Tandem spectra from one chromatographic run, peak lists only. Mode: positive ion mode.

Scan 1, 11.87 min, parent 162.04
mass/charge|rel. int. (%)
70.0625|9
73.0273|100
116.0607|10
116.0707|47
146.0999|17

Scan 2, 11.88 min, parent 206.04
mass/charge|rel. int. (%)
146.8914|63
164.8987|100

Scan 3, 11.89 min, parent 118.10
mass/charge|rel. int. (%)
55.9334|35
56.9402|4
58.0649|78
59.0729|25
59.9306|4
71.9287|36
72.9363|100
76.9238|2
76.9316|5
89.9374|12

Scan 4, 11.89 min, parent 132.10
mass/charge|rel. int. (%)
55.9344|12
56.9360|19
61.9275|9
62.9276|59
71.9284|43
72.9352|80
73.9390|80
89.9384|11
89.9430|11
90.9036|100
90.9381|30
103.9572|55
113.9575|17

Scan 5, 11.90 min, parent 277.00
mass/charge|rel. int. (%)
183.0301|100
235.1621|76

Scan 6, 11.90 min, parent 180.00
mass/charge|rel. int. (%)
180.0698|100

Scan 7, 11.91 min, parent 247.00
mass/charge|rel. int. (%)
200.8598|48
218.8879|100

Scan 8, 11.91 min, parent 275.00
mass/charge|rel. int. (%)
203.8567|100

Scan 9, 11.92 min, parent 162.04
mass/charge|rel. int. (%)
70.0638|10
72.0431|4
73.0272|100
98.9577|5
116.0693|45
126.9702|6

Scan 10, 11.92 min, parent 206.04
mass/charge|rel. int. (%)
73.0265|15
132.0437|100
160.0366|44

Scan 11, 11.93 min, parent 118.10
mass/charge|rel. int. (%)
55.9343|31
56.0459|2
58.0640|100
59.0721|30
59.9295|9
61.9301|3
71.9296|27
72.9372|99
76.9312|4
89.9404|12
89.9482|3

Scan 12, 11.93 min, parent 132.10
mass/charge|rel. int. (%)
55.9341|32
61.9262|26
62.9287|86
71.9292|59
72.9282|21
72.9354|60
72.9469|10
73.9385|100
89.9413|36
90.9053|67
90.9392|29
103.9538|8
113.9564|22
114.9671|13

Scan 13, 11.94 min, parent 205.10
mass/charge|rel. int. (%)
70.9575|12
100.9379|29
129.0632|16
130.9220|41
149.0274|100

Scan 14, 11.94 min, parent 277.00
mass/charge|rel. int. (%)
127.8593|100

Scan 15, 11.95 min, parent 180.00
mass/charge|rel. int. (%)
55.9366|96
108.0483|100
120.9561|35
138.9632|38

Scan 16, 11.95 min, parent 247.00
mass/charge|rel. int. (%)
121.1013|100
124.0911|51

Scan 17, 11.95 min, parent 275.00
mass/charge|rel. int. (%)
174.9060|84
243.8320|100
245.1121|100

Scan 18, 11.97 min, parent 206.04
mass/charge|rel. int. (%)
134.0961|69
160.0454|100

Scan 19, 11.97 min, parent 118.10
mass/charge|rel. int. (%)
55.9341|26
56.9422|5
58.0645|100
59.0735|22
59.9304|8
61.9275|5
71.9291|35
72.9369|94
76.9349|4
89.9386|24

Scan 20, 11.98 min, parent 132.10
mass/charge|rel. int. (%)
55.9364|5
62.9278|89
62.9816|16
71.9256|19
71.9336|23
72.9267|15
72.9368|100
73.0467|31
73.9385|43
75.0231|4
89.9378|38
90.9053|82
90.9392|39
98.9735|33
103.9570|9
113.9624|14

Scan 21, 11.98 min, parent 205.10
mass/charge|rel. int. (%)
72.9361|17
73.0313|6
115.0571|46
121.0640|15
135.0844|15
149.0265|24
159.0790|33
188.9669|100
205.0969|19

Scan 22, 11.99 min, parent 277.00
mass/charge|rel. int. (%)
110.9998|100
173.8750|83
261.1071|51

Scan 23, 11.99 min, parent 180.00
mass/charge|rel. int. (%)
55.9367|100
120.9557|55

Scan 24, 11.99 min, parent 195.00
mass/charge|rel. int. (%)
77.0360|32
93.0326|35
95.0458|93
119.0818|79
121.0312|70
121.0663|10
136.0462|37
139.0339|21
149.0566|44
163.0783|64
165.0728|12
167.0751|100

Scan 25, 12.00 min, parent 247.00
mass/charge|rel. int. (%)
77.0360|27
187.8692|85
205.8550|100
229.2425|94

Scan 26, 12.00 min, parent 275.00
mass/charge|rel. int. (%)
132.9951|57
229.0929|99
234.0074|100

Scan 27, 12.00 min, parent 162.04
mass/charge|rel. int. (%)
57.9343|4
58.9413|3
70.0665|16
72.0430|17
73.0279|100
115.9615|6
116.0698|38
146.0925|2

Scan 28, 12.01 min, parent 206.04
mass/charge|rel. int. (%)
73.0285|96
149.0254|100
160.0921|78
164.8985|26

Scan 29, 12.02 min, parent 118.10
mass/charge|rel. int. (%)
55.9330|32
56.0438|5
58.0644|100
58.9403|3
59.0726|24
59.9299|10
61.9259|7
71.9289|51
72.9368|94
76.9316|12
89.9406|18

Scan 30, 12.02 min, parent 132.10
mass/charge|rel. int. (%)
55.9346|31
56.9370|48
61.9309|4
62.9268|91
63.9251|11
71.9287|30
72.9375|100
73.9382|89
88.0153|9
89.9400|36
90.9024|52
90.9158|14
90.9368|32
90.9771|18
102.9530|10
103.9574|34
113.9537|28

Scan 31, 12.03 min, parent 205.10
mass/charge|rel. int. (%)
55.9341|60
91.0532|19
117.0685|43
117.9345|43
131.0862|69
133.0983|46
149.0223|100
149.0315|73

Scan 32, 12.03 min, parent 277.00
mass/charge|rel. int. (%)
79.0534|33
123.0419|10
147.0812|89
163.9915|100
191.9844|38

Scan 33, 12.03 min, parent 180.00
mass/charge|rel. int. (%)
73.0285|39
81.0698|49
93.0650|35
120.9489|100

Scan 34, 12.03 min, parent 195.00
mass/charge|rel. int. (%)
77.0358|31
91.0552|14
95.0500|56
163.0699|100
167.0635|18
167.0769|64

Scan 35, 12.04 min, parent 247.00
mass/charge|rel. int. (%)
172.8620|61
205.9153|100

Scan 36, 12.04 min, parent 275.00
mass/charge|rel. int. (%)
70.0629|19
88.0737|100
102.0911|31
106.0851|16
115.0490|33
201.0887|65
257.2758|73

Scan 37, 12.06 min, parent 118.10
mass/charge|rel. int. (%)
55.9334|22
56.9417|2
58.0650|100
59.0726|27
59.9311|6
61.9248|5
71.9281|32
72.9364|93
76.9294|6
89.9403|17

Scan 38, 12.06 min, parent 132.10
mass/charge|rel. int. (%)
55.9341|4
56.9314|8
61.9265|18
62.9282|81
71.9274|74
72.9354|100
73.9362|65
89.9380|18
90.9013|50
90.9436|44
103.9554|32
113.9571|15

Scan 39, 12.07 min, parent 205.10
mass/charge|rel. int. (%)
65.0382|19
115.9768|74
117.9561|100
123.0738|77
149.0169|56
171.9474|91

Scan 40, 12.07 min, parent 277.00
mass/charge|rel. int. (%)
147.0792|42
149.0212|11
163.9927|45
190.0074|24
192.0198|96
199.0344|12
218.0043|39
231.1766|53
235.1750|100
235.8758|40

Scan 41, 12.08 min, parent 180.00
mass/charge|rel. int. (%)
108.0783|100

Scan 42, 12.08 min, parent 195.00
mass/charge|rel. int. (%)
77.0363|81
95.0481|46
121.0257|67
136.0491|60
149.0566|67
163.0796|100
167.0692|88
177.1260|9

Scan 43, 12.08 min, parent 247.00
mass/charge|rel. int. (%)
76.9281|17
124.0823|11
133.0959|11
145.0461|46
172.8566|100
188.0725|52

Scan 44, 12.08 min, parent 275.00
mass/charge|rel. int. (%)
57.0685|9
70.0644|22
71.0846|8
88.0752|32
89.0786|14
102.0928|14
106.0846|25
107.0899|9
231.2510|15
256.2668|13
257.2656|100

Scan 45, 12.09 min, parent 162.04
mass/charge|rel. int. (%)
56.9422|3
70.0644|10
72.0454|6
73.0272|100
88.0751|11
98.9631|11
116.0686|55
134.0668|8

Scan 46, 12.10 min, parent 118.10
mass/charge|rel. int. (%)
55.9335|30
56.9414|6
58.0646|100
58.8943|2
59.0721|28
59.9313|3
61.9264|3
71.9289|37
72.9360|85
76.9309|10
89.9399|26

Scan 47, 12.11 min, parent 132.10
mass/charge|rel. int. (%)
55.9350|10
56.9334|19
62.9285|80
62.9818|10
71.9279|57
72.9339|100
73.9370|40
89.9389|41
90.9045|31
90.9390|59
103.9502|13
103.9607|13
113.9572|18
113.9665|21

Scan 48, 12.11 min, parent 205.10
mass/charge|rel. int. (%)
105.0360|31
105.0671|46
121.0345|66
144.0949|18
149.0215|100

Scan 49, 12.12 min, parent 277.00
mass/charge|rel. int. (%)
111.0072|40
173.8659|100
236.0040|19

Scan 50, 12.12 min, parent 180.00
mass/charge|rel. int. (%)
91.0533|27
120.9514|94
136.0863|100

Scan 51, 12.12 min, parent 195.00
mass/charge|rel. int. (%)
55.0575|20
77.0378|70
79.0479|18
93.0305|7
95.0550|7
119.0888|30
121.0283|100
149.0602|17
163.0751|31
167.0684|27
167.0813|27

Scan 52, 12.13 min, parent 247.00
mass/charge|rel. int. (%)
124.0860|100

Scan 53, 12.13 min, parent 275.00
mass/charge|rel. int. (%)
57.0694|29
70.0622|52
88.0757|58
106.0843|16
133.9287|24
257.2598|34
257.2708|100

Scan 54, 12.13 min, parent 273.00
mass/charge|rel. int. (%)
51.9362|47
95.0873|43
228.1952|99
231.1372|100

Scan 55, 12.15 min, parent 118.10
mass/charge|rel. int. (%)
55.9336|28
58.0650|100
59.0439|2
59.0727|20
59.9285|10
61.9280|8
71.9289|20
72.9366|71
76.9289|5
89.9398|8
89.9483|7
100.9550|2

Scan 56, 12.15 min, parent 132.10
mass/charge|rel. int. (%)
55.9315|21
56.9372|9
61.9290|13
62.9281|50
71.9299|27
72.9355|100
73.9369|35
89.9398|25
90.9014|27
90.9385|25
103.9489|12

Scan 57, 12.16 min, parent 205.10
mass/charge|rel. int. (%)
65.0338|5
72.9353|72
91.0608|13
100.9330|21
121.0602|7
123.0760|38
128.0630|31
130.9243|31
149.0267|25
205.0994|100

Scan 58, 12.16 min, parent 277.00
mass/charge|rel. int. (%)
183.0324|98
191.9987|100

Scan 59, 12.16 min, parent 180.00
mass/charge|rel. int. (%)
96.0769|42
135.0781|100

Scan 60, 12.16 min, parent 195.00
mass/charge|rel. int. (%)
51.0238|5
77.0397|51
79.0574|24
91.0521|7
93.0312|49
95.0491|54
95.0592|20
121.0269|15
121.0653|22
123.0791|15
135.0773|8
149.0638|33
163.0798|100
167.0701|84
177.0897|18

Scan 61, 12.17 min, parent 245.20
mass/charge|rel. int. (%)
74.9375|16
81.0694|67
95.0888|36
181.1735|100
204.8610|53
216.8891|82
227.1747|56
227.1843|84

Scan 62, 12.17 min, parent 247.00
mass/charge|rel. int. (%)
124.0873|100

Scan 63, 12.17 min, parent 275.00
mass/charge|rel. int. (%)
57.9331|20
70.0658|31
88.0772|25
89.0822|17
106.0862|18
190.0234|25
257.2682|100

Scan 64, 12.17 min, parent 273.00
mass/charge|rel. int. (%)
55.0508|8
81.0720|20
161.0580|56
179.0685|15
181.1049|15
228.1929|100
230.1235|17
255.1165|53
255.2123|35

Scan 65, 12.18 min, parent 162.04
mass/charge|rel. int. (%)
55.9319|4
58.9387|5
70.0614|3
72.9320|5
73.0287|100
116.0714|42
146.0902|10
146.1038|5
147.1028|7

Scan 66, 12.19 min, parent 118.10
mass/charge|rel. int. (%)
55.9337|21
58.0645|100
59.0728|31
59.9295|9
61.9282|5
71.9289|33
72.9367|78
76.9325|19
89.9379|12
100.9358|3

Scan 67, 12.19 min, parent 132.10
mass/charge|rel. int. (%)
55.9345|37
56.9349|14
61.9282|18
62.9297|100
62.9846|18
63.9286|11
71.9304|63
72.9314|92
73.9368|18
88.0148|13
89.9361|24
90.9018|46
90.9376|35
102.9546|19
103.9550|36
113.9555|59

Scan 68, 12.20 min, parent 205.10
mass/charge|rel. int. (%)
91.0520|9
114.9690|39
149.0242|100

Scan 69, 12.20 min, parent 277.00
mass/charge|rel. int. (%)
118.0712|25
144.0754|28
146.0587|100
162.9758|15
206.9896|34

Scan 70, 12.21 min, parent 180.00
mass/charge|rel. int. (%)
120.9537|100

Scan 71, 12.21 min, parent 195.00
mass/charge|rel. int. (%)
65.0411|16
77.0381|50
93.0672|4
95.0478|55
121.0271|27
121.0333|22
121.0617|4
135.0861|19
136.0542|42
149.0584|10
151.0599|5
152.0591|5
163.0729|33
167.0693|100

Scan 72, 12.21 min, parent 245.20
mass/charge|rel. int. (%)
57.9339|29
77.0366|8
91.0513|18
141.0720|45
199.1860|40
209.1719|41
227.1880|100

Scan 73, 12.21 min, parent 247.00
mass/charge|rel. int. (%)
124.0857|100
201.1291|12
229.1018|26

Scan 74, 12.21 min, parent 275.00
mass/charge|rel. int. (%)
58.0605|24
70.0609|78
71.0856|59
88.0718|44
91.0533|15
113.0556|50
116.9465|67
130.0679|80
132.9845|72
146.9594|76
159.0809|98
257.2682|100

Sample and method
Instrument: ABI Sciex 5600 TripleTOF
Study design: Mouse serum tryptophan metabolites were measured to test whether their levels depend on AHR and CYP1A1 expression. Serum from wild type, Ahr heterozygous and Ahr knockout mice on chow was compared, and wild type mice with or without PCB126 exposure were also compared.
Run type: standard
Sample: chromatography: Reversed phase; ACQUITY UPLC BEH C18 (100 x 2.1mm,1.7um); material: Blood (serum)
Project: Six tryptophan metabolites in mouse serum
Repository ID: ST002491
